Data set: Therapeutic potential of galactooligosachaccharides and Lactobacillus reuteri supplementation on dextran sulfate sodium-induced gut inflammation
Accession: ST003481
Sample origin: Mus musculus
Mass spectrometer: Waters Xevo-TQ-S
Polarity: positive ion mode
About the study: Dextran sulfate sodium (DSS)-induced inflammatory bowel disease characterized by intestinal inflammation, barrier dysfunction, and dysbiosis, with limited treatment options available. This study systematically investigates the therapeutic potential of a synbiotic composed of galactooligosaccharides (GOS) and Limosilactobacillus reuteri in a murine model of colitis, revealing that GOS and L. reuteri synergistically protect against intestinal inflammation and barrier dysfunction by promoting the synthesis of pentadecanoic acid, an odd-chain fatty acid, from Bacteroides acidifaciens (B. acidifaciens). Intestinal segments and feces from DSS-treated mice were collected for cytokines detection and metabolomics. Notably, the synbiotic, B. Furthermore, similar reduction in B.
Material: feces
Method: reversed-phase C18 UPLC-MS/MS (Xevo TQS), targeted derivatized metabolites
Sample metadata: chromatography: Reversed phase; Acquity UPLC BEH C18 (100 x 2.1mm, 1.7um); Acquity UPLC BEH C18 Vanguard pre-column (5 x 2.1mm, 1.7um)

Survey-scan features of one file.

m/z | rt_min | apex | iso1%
298.100 | 0.54 | 2.8e3 | -
282.100 | 0.56 | 8.8e3 | -
268.000 | 0.57 | 1.1e4 | -
310.200 | 0.62 | 1.5e5 | -
312.000 | 0.62 | 1.4e4 | -
294.000 | 0.63 | 6.9e3 | -
282.100 | 0.70 | 2.0e4 | -
305.300 | 0.70 | 8.9e3 | -
274.000 | 0.76 | 1.4e4 | -
268.000 | 0.76 | 7.5e3 | -
291.000 | 0.78 | 1.3e5 | -
310.200 | 0.78 | 3.4e5 | -
294.000 | 0.78 | 7.1e5 | -
282.100 | 0.79 | 2.7e5 | -
286.000 | 0.79 | 1.5e5 | -
312.000 | 0.85 | 1.8e5 | -
268.000 | 0.86 | 1.7e4 | -
305.300 | 0.87 | 2.1e5 | -
268.000 | 0.91 | 4.1e3 | -
310.200 | 0.91 | 2.6e4 | -
291.000 | 0.91 | 1.8e4 | -
282.100 | 0.92 | 5.9e4 | -
305.300 | 0.92 | 3.0e4 | -
312.000 | 0.92 | 2.8e3 | -
286.000 | 0.92 | 4.5e3 | -
268.000 | 1.00 | 3.1e3 | -
312.000 | 1.02 | 4.4e3 | -
291.000 | 1.02 | 1.2e4 | -
294.000 | 1.08 | 5.5e3 | -
282.100 | 1.08 | 6.5e3 | -
310.200 | 1.10 | 1.8e5 | -
291.000 | 1.13 | 7.1e3 | -
305.300 | 1.15 | 3.3e3 | -
282.100 | 1.17 | 5.4e4 | -
312.000 | 1.18 | 5.3e3 | -
268.000 | 1.19 | 1.6e4 | -
305.300 | 1.24 | 5.5e3 | -
291.000 | 1.26 | 1.3e4 | -
294.000 | 1.27 | 1.8e4 | -
282.100 | 1.36 | 1.5e4 | -
268.000 | 1.43 | 2.1e4 | -
